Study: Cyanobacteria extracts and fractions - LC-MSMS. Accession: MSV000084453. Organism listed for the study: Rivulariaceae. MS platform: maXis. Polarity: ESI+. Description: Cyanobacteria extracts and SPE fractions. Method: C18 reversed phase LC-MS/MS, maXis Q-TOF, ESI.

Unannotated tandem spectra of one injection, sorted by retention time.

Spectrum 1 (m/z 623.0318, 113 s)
```text
(269.924, 4)
(289.931, 6)
(291.926, 4)
(331.944, 9)
(351.951, 7)
(353.947, 4)
(393.964, 19)
(413.970, 13)
(415.966, 11)
(455.984, 16)
(457.977, 5)
(475.990, 17)
(477.985, 30)
(478.982, 4)
(540.005, 84)
(541.006, 9)
(558.015, 28)
(559.019, 4)
(623.032, 100)
```

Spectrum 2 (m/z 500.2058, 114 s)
```text
(112.050, 10)
(120.055, 6)
(140.047, 6)
(150.069, 83)
(151.072, 18)
(218.065, 7)
(232.064, 6)
(257.076, 10)
(264.128, 11)
(266.086, 7)
(279.093, 8)
(288.095, 5)
(308.116, 56)
(309.120, 8)
(310.114, 8)
(317.114, 5)
(330.117, 5)
(339.123, 12)
(353.122, 15)
(362.128, 9)
(419.656, 11)
(420.161, 5)
(432.660, 5)
(441.667, 16)
(442.169, 6)
(442.670, 6)
(450.673, 7)
(469.186, 6)
(469.689, 5)
(475.157, 8)
(478.192, 13)
(478.694, 5)
(491.202, 21)
(491.707, 6)
(492.203, 5)
(500.208, 100)
```

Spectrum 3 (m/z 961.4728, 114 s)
```text
(120.054, 4)
(140.047, 4)
(150.068, 16)
(151.071, 3)
(187.102, 4)
(195.095, 3)
(213.104, 3)
(215.101, 11)
(241.102, 12)
(242.107, 4)
(243.098, 38)
(244.102, 6)
(295.152, 5)
(298.142, 4)
(306.134, 4)
(326.140, 5)
(339.183, 15)
(340.186, 4)
(341.202, 5)
(357.194, 4)
(386.197, 5)
(389.173, 11)
(407.187, 26)
(408.190, 5)
(420.185, 100)
(421.189, 25)
(503.226, 11)
(504.229, 4)
(537.263, 3)
(644.008, 21)
(701.354, 5)
(943.462, 29)
(944.464, 15)
```

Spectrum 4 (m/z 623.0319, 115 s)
```text
(289.931, 5)
(291.926, 4)
(331.943, 9)
(333.939, 4)
(351.951, 7)
(373.956, 4)
(393.963, 20)
(413.970, 12)
(415.966, 10)
(455.984, 16)
(457.980, 6)
(475.990, 19)
(477.985, 35)
(540.003, 86)
(541.005, 10)
(558.015, 27)
(623.031, 100)
```

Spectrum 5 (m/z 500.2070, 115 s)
```text
(112.049, 6)
(140.048, 6)
(150.069, 71)
(151.071, 13)
(257.077, 9)
(264.129, 5)
(266.085, 6)
(279.096, 5)
(308.117, 38)
(309.123, 9)
(317.113, 6)
(330.114, 6)
(336.084, 6)
(338.140, 4)
(339.125, 8)
(353.123, 10)
(354.097, 6)
(362.130, 7)
(380.147, 4)
(410.658, 4)
(418.141, 8)
(419.127, 7)
(420.159, 5)
(433.162, 6)
(441.664, 12)
(442.167, 10)
(450.673, 7)
(475.160, 7)
(477.713, 4)
(478.194, 6)
(478.690, 4)
(479.198, 5)
(486.201, 6)
(491.204, 28)
(491.700, 9)
(500.206, 100)
```

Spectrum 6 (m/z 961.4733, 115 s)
```text
(140.046, 5)
(150.068, 24)
(187.103, 6)
(213.105, 3)
(215.101, 12)
(241.102, 20)
(242.107, 3)
(243.097, 38)
(244.100, 8)
(250.106, 3)
(295.155, 10)
(308.119, 3)
(326.135, 5)
(339.184, 17)
(341.196, 3)
(386.200, 8)
(389.174, 11)
(407.186, 28)
(408.188, 8)
(420.185, 100)
(421.187, 22)
(422.189, 5)
(503.227, 11)
(504.229, 3)
(644.011, 25)
(645.014, 5)
(701.351, 3)
(941.510, 3)
(943.465, 24)
(944.467, 16)
(945.472, 6)
```

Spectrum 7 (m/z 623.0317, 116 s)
```text
(289.932, 5)
(329.949, 4)
(331.943, 10)
(351.950, 7)
(393.964, 17)
(413.971, 9)
(415.966, 11)
(455.982, 16)
(457.976, 5)
(475.990, 18)
(477.986, 32)
(478.984, 4)
(540.004, 77)
(541.008, 9)
(558.015, 25)
(623.032, 100)
```

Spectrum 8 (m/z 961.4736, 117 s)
```text
(120.055, 7)
(140.047, 10)
(150.069, 31)
(151.071, 5)
(187.103, 11)
(195.095, 4)
(213.103, 4)
(215.099, 17)
(241.102, 24)
(243.097, 53)
(244.101, 8)
(295.154, 9)
(298.141, 5)
(306.136, 5)
(326.136, 8)
(339.185, 13)
(341.198, 5)
(386.199, 7)
(389.173, 10)
(390.175, 4)
(407.186, 33)
(408.187, 6)
(420.185, 100)
(421.187, 31)
(422.192, 5)
(503.225, 14)
(504.226, 5)
(537.270, 4)
(644.012, 31)
(645.012, 4)
(701.361, 6)
(703.344, 4)
(925.453, 5)
(943.462, 35)
(944.466, 19)
(945.467, 6)
```

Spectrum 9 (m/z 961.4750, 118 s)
```text
(120.056, 5)
(140.047, 5)
(150.068, 24)
(187.102, 8)
(215.100, 20)
(241.102, 17)
(242.107, 3)
(243.097, 48)
(244.099, 7)
(295.154, 12)
(326.137, 6)
(339.184, 11)
(341.197, 6)
(386.202, 3)
(389.176, 11)
(390.176, 4)
(407.184, 33)
(408.190, 9)
(420.185, 100)
(421.189, 29)
(422.191, 4)
(503.225, 14)
(504.225, 5)
(644.010, 12)
(701.351, 5)
(703.343, 4)
(925.450, 3)
(943.466, 30)
(944.469, 17)
(945.464, 5)
```

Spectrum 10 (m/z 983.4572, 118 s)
```text
(361.228, 2)
(420.191, 1)
(500.202, 4)
(500.709, 3)
(501.214, 2)
(622.029, 2)
(644.013, 2)
(840.624, 1)
(939.430, 2)
(940.432, 1)
(965.450, 4)
(966.453, 2)
(981.487, 3)
(983.454, 100)
```

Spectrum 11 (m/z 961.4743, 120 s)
```text
(120.054, 5)
(140.047, 6)
(150.068, 30)
(151.069, 4)
(158.063, 3)
(187.104, 4)
(195.096, 5)
(213.106, 5)
(215.101, 20)
(241.102, 20)
(243.097, 53)
(244.104, 8)
(295.153, 10)
(306.133, 3)
(326.141, 11)
(339.182, 23)
(341.195, 9)
(342.201, 3)
(389.174, 14)
(407.186, 31)
(408.192, 4)
(420.185, 100)
(421.189, 34)
(422.188, 5)
(503.225, 11)
(537.268, 3)
(644.007, 33)
(645.014, 7)
(701.352, 4)
(703.354, 4)
(943.461, 24)
(944.460, 16)
(945.467, 6)
```

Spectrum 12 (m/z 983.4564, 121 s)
```text
(644.001, 4)
(743.750, 2)
(940.434, 3)
(965.432, 3)
(983.457, 100)
```

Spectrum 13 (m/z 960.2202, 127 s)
```text
(150.067, 4)
(339.186, 48)
(340.189, 15)
(341.199, 31)
(342.204, 6)
(357.198, 7)
(407.191, 8)
(420.185, 6)
(622.022, 7)
(644.010, 100)
(645.015, 21)
(650.307, 4)
(691.827, 4)
(786.682, 4)
(943.457, 9)
```

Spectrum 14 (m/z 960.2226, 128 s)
```text
(241.103, 4)
(326.146, 4)
(337.168, 4)
(339.183, 44)
(340.185, 7)
(341.196, 15)
(357.197, 5)
(358.210, 3)
(420.184, 5)
(644.010, 100)
(645.006, 11)
```

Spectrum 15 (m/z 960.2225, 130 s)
```text
(150.066, 4)
(339.184, 47)
(340.189, 6)
(341.199, 22)
(342.200, 9)
(343.211, 5)
(357.199, 6)
(424.890, 4)
(622.031, 6)
(644.010, 100)
(645.020, 11)
(784.973, 4)
(943.468, 4)
(944.454, 4)
```

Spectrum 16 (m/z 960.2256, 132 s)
```text
(339.183, 49)
(340.187, 8)
(341.200, 24)
(343.215, 6)
(357.193, 10)
(409.198, 4)
(420.186, 5)
(644.013, 100)
(645.010, 15)
(690.724, 4)
```

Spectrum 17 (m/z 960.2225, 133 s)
```text
(158.940, 6)
(226.931, 4)
(243.100, 5)
(339.184, 57)
(340.186, 15)
(341.199, 20)
(342.205, 8)
(357.193, 13)
(420.182, 7)
(622.031, 7)
(644.012, 100)
(645.011, 19)
(791.771, 4)
```

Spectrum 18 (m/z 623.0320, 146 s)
```text
(289.932, 4)
(329.947, 4)
(331.942, 10)
(351.950, 8)
(373.956, 4)
(393.963, 17)
(413.970, 13)
(415.966, 11)
(455.983, 16)
(457.978, 5)
(475.989, 21)
(477.985, 34)
(478.985, 4)
(540.003, 81)
(541.007, 10)
(558.014, 26)
(623.031, 100)
```

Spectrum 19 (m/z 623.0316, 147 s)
```text
(287.934, 4)
(289.929, 7)
(331.943, 12)
(351.951, 8)
(353.946, 4)
(393.964, 20)
(395.959, 4)
(413.969, 14)
(415.966, 12)
(455.982, 19)
(457.978, 7)
(475.988, 20)
(477.985, 35)
(478.984, 4)
(540.004, 100)
(541.008, 11)
(558.014, 32)
(623.031, 98)
```

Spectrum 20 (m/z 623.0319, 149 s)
```text
(125.966, 4)
(289.929, 6)
(290.915, 5)
(331.944, 10)
(333.939, 4)
(351.950, 6)
(393.963, 20)
(413.971, 14)
(415.967, 11)
(455.982, 17)
(457.979, 4)
(475.989, 18)
(477.985, 32)
(478.986, 4)
(540.004, 84)
(541.006, 8)
(558.015, 27)
(623.032, 100)
```

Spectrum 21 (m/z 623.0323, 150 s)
```text
(269.924, 4)
(287.935, 4)
(289.931, 6)
(331.944, 11)
(351.953, 7)
(353.946, 5)
(393.964, 19)
(395.959, 3)
(413.970, 12)
(415.966, 11)
(455.983, 17)
(457.980, 5)
(475.989, 19)
(477.984, 32)
(478.980, 4)
(540.003, 88)
(541.007, 10)
(558.015, 28)
(623.032, 100)
```

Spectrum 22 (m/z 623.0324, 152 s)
```text
(287.937, 4)
(289.931, 7)
(331.943, 10)
(351.951, 8)
(353.946, 5)
(373.958, 4)
(393.964, 17)
(413.970, 15)
(415.967, 11)
(455.983, 16)
(457.978, 6)
(475.989, 19)
(477.986, 33)
(540.004, 85)
(541.005, 10)
(558.016, 27)
(623.032, 100)
```

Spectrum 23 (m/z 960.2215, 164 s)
```text
(237.095, 4)
(339.182, 59)
(340.189, 12)
(341.197, 17)
(343.212, 6)
(357.189, 7)
(420.189, 4)
(494.837, 4)
(622.043, 4)
(644.012, 100)
(645.027, 13)
```

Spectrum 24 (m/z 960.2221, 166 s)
```text
(337.177, 5)
(339.182, 48)
(340.191, 21)
(341.196, 20)
(342.157, 5)
(342.203, 12)
(357.196, 12)
(409.199, 4)
(490.934, 5)
(622.026, 10)
(644.014, 100)
(645.018, 25)
```

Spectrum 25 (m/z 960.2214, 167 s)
```text
(339.183, 44)
(339.274, 4)
(340.190, 12)
(341.201, 35)
(342.201, 4)
(343.210, 6)
(357.209, 4)
(607.397, 4)
(644.009, 100)
(645.013, 13)
(795.704, 4)
```

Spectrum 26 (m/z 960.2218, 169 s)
```text
(339.185, 47)
(339.275, 6)
(340.187, 9)
(341.200, 16)
(342.199, 9)
(357.194, 12)
(644.010, 100)
(645.013, 17)
(678.794, 4)
```

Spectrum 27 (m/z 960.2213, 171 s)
```text
(339.184, 53)
(340.187, 16)
(341.158, 5)
(341.200, 42)
(342.199, 5)
(357.197, 12)
(644.010, 100)
(645.010, 13)
```

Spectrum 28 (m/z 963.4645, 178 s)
```text
(74.029, 8)
(124.090, 6)
(153.116, 11)
(181.114, 22)
(184.031, 17)
(209.110, 63)
(210.115, 10)
(226.933, 7)
(268.112, 13)
(292.151, 6)
(308.092, 7)
(326.155, 5)
(329.112, 8)
(331.107, 6)
(339.181, 43)
(340.182, 10)
(341.197, 27)
(342.202, 10)
(343.216, 7)
(357.188, 6)
(409.202, 32)
(410.201, 9)
(420.160, 100)
(421.169, 29)
(422.155, 42)
(423.163, 12)
(503.201, 8)
(644.010, 82)
(645.029, 12)
(703.311, 6)
(737.324, 5)
(804.368, 6)
(807.377, 6)
(945.464, 25)
(946.443, 13)
(947.451, 16)
```

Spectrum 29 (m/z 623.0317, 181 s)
```text
(269.924, 4)
(289.932, 6)
(291.926, 4)
(331.943, 9)
(351.951, 7)
(353.945, 4)
(393.964, 19)
(413.970, 14)
(415.967, 14)
(455.982, 16)
(457.977, 6)
(475.990, 20)
(477.985, 37)
(478.981, 4)
(540.004, 84)
(541.006, 9)
(558.015, 28)
(623.031, 100)
```

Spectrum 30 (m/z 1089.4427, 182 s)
```text
(158.060, 39)
(215.101, 18)
(229.985, 16)
(243.097, 43)
(298.162, 11)
(324.144, 81)
(325.146, 20)
(342.158, 93)
(343.158, 12)
(356.190, 12)
(373.066, 13)
(437.238, 10)
(455.244, 100)
(456.246, 26)
(498.101, 79)
(499.098, 15)
(500.099, 54)
(501.101, 17)
(611.187, 9)
(697.360, 10)
(796.299, 10)
(811.330, 10)
(813.295, 13)
(814.313, 13)
(912.365, 23)
(913.366, 11)
(914.345, 21)
(915.356, 14)
(997.392, 17)
(1001.334, 14)
(1002.339, 12)
(1003.342, 14)
(1069.425, 24)
(1070.445, 17)
(1071.439, 25)
(1072.458, 11)
```

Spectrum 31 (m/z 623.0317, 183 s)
```text
(289.930, 5)
(329.947, 4)
(331.943, 9)
(333.941, 4)
(351.951, 7)
(353.947, 4)
(393.963, 20)
(413.969, 12)
(415.965, 12)
(455.981, 15)
(457.981, 5)
(475.990, 19)
(477.986, 33)
(540.004, 85)
(541.006, 11)
(558.015, 27)
(559.014, 4)
(623.032, 100)
```

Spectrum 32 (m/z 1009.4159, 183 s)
```text
(153.116, 6)
(167.059, 3)
(181.114, 32)
(182.116, 4)
(209.110, 70)
(210.114, 11)
(227.985, 18)
(229.983, 16)
(243.118, 13)
(264.158, 4)
(268.116, 23)
(269.119, 3)
(292.154, 8)
(308.149, 4)
(352.045, 4)
(354.043, 4)
(373.067, 5)
(375.066, 5)
(391.191, 9)
(409.202, 39)
(410.206, 8)
(464.113, 100)
(465.117, 24)
(466.111, 94)
(467.115, 19)
(468.114, 3)
(547.152, 9)
(549.153, 7)
(581.197, 4)
(781.281, 4)
(848.323, 7)
(850.326, 6)
(989.403, 22)
(990.408, 11)
(991.403, 26)
(992.404, 11)
```

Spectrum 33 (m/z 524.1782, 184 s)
```text
(72.049, 7)
(227.985, 53)
(229.984, 62)
(230.987, 10)
(258.088, 8)
(267.094, 12)
(280.101, 14)
(289.107, 9)
(292.120, 6)
(301.123, 14)
(314.131, 9)
(323.139, 14)
(324.132, 11)
(337.140, 20)
(338.092, 6)
(346.143, 26)
(352.044, 40)
(353.049, 9)
(354.043, 41)
(355.047, 14)
(403.115, 12)
(421.137, 11)
(466.130, 6)
(477.177, 15)
(492.162, 7)
(493.156, 8)
(501.167, 9)
(501.666, 11)
(502.167, 11)
(514.174, 17)
(514.673, 6)
(515.179, 32)
(515.678, 10)
(516.185, 9)
(524.178, 100)
```

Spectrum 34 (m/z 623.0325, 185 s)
```text
(289.930, 5)
(290.916, 4)
(331.944, 10)
(351.949, 7)
(353.947, 4)
(393.963, 17)
(413.969, 11)
(415.966, 12)
(455.982, 16)
(457.979, 5)
(475.989, 17)
(477.986, 30)
(478.984, 4)
(540.003, 85)
(541.005, 7)
(558.016, 28)
(623.031, 100)
```

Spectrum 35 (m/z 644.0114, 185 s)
```text
(188.107, 5)
(395.833, 6)
(492.904, 5)
(496.808, 5)
(528.095, 8)
(541.128, 6)
(543.999, 7)
(602.019, 18)
(622.034, 19)
(644.011, 100)
```

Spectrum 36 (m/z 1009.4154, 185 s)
```text
(142.061, 4)
(153.116, 6)
(167.059, 4)
(181.114, 33)
(182.114, 6)
(197.114, 4)
(209.110, 55)
(210.113, 12)
(227.985, 21)
(229.985, 27)
(243.117, 13)
(264.156, 10)
(268.115, 19)
(308.148, 6)
(352.042, 4)
(354.043, 4)
(373.069, 7)
(391.189, 8)
(409.200, 30)
(410.205, 9)
(464.113, 79)
(465.117, 28)
(466.113, 100)
(467.118, 17)
(468.120, 4)
(547.152, 11)
(548.158, 4)
(549.152, 11)
(550.146, 6)
(848.321, 6)
(849.323, 7)
(850.311, 4)
(989.410, 16)
(990.409, 16)
(991.407, 14)
(992.408, 15)
```

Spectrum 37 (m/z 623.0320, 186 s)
```text
(125.967, 4)
(269.923, 4)
(289.931, 5)
(290.915, 5)
(331.944, 11)
(351.952, 7)
(353.947, 5)
(373.956, 4)
(393.963, 20)
(395.959, 5)
(413.970, 13)
(415.966, 13)
(455.982, 14)
(457.980, 5)
(475.989, 20)
(477.986, 34)
(478.985, 4)
(540.004, 89)
(541.007, 11)
(558.015, 26)
(559.013, 4)
(623.031, 100)
```

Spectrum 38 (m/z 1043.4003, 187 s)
```text
(120.055, 10)
(167.060, 4)
(187.103, 13)
(215.101, 37)
(216.105, 5)
(227.985, 21)
(229.983, 21)
(243.098, 81)
(244.101, 13)
(268.115, 28)
(298.142, 6)
(308.149, 5)
(326.139, 12)
(373.067, 7)
(375.066, 7)
(391.190, 13)
(409.201, 46)
(410.204, 11)
(498.099, 100)
(499.102, 30)
(500.097, 95)
(501.099, 25)
(581.137, 9)
(583.136, 11)
(615.181, 4)
(781.274, 5)
(783.271, 5)
(882.308, 7)
(883.312, 4)
(884.309, 8)
(885.312, 4)
(1023.391, 26)
(1024.394, 16)
(1025.391, 29)
(1026.391, 15)
(1027.396, 5)
```

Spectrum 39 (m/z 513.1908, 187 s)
```text
(114.065, 37)
(120.055, 9)
(142.063, 49)
(158.075, 10)
(167.061, 14)
(170.075, 100)
(171.078, 11)
(179.061, 7)
(185.074, 9)
(187.103, 11)
(215.100, 35)
(216.103, 9)
(224.087, 14)
(227.986, 71)
(228.987, 8)
(229.983, 91)
(230.983, 9)
(243.100, 25)
(250.105, 12)
(268.115, 70)
(269.119, 9)
(270.147, 8)
(298.143, 22)
(300.152, 7)
(326.144, 9)
(356.695, 20)
(357.197, 9)
(361.688, 16)
(370.695, 26)
(371.197, 15)
(373.069, 16)
(375.066, 14)
(388.031, 8)
(391.189, 26)
(409.202, 19)
(482.234, 7)
```

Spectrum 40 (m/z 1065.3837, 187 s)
```text
(540.171, 5)
(540.674, 4)
(541.171, 13)
(541.671, 8)
(542.175, 3)
(1063.385, 92)
(1065.383, 100)
```
